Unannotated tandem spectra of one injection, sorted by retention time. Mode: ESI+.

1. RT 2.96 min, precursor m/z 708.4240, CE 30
86.096;3 / 184.073;100 / 708.424;3

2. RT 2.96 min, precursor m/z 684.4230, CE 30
86.096;3 / 184.073;100 / 684.418;4

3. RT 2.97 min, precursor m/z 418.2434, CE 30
54.977;44 / 59.061;53 / 68.907;54 / 81.070;52 / 88.112;100 / 95.022;40 / 97.065;62 / 99.044;54 / 149.920;47 / 167.851;42 /
413.897;47

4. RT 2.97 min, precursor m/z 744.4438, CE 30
126.243;3 / 136.513;3 / 184.073;100 / 603.387;3 / 744.448;5

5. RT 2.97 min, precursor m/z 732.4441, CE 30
86.096;3 / 125.000;2 / 184.073;100 / 185.076;2

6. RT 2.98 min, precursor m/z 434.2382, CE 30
88.112;100 / 269.783;39

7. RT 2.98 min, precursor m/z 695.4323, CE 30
86.096;4 / 184.073;100 / 185.076;13 / 303.344;2

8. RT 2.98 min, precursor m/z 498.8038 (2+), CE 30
110.320;7 / 123.117;49 / 125.998;5 / 156.914;5 / 159.065;8 / 202.108;24 / 216.123;100 / 216.146;8 / 217.126;7 / 283.167;6 /
284.684;29 / 285.184;20 / 291.190;6 / 298.202;14 / 391.744;62 / 392.245;23 / 485.286;14 / 486.287;6 / 498.803;45 / 699.409;25 /
700.405;8 / 742.445;10 / 906.718;6 / 941.784;6

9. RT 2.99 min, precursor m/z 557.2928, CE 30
119.085;100 / 133.064;6

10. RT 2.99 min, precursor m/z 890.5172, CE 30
184.073;100 / 185.077;4 / 707.445;3 / 844.480;3 / 890.530;2

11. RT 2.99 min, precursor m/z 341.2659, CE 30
88.112;5 / 97.066;4 / 97.917;4 / 341.266;100

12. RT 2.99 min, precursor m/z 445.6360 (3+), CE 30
184.134;25 / 184.169;19 / 202.108;24 / 284.684;55 / 285.184;13 / 334.729;71 / 335.230;35 / 412.275;30 / 412.944;14 / 445.636;100 /
585.375;41 / 586.384;16 / 709.168;14 / 983.351;15

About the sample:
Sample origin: Caenorhabditis elegans
Mass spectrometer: Thermo Orbitrap ID-X Tribrid
Sample: time: day 1 adult; medium: NGM plates with OP50, 51 mM NaCl; genotype: osm-8(dr170) ptr-23(dr180) double mutant; material: whole worms (day 1 adults); method: positive mode lipidomics, C18; chromatography: Reversed phase; Thermo Accucore Vanquish C18+ UHPLC (100 x 2.1mm, 1.5um)
Dataset: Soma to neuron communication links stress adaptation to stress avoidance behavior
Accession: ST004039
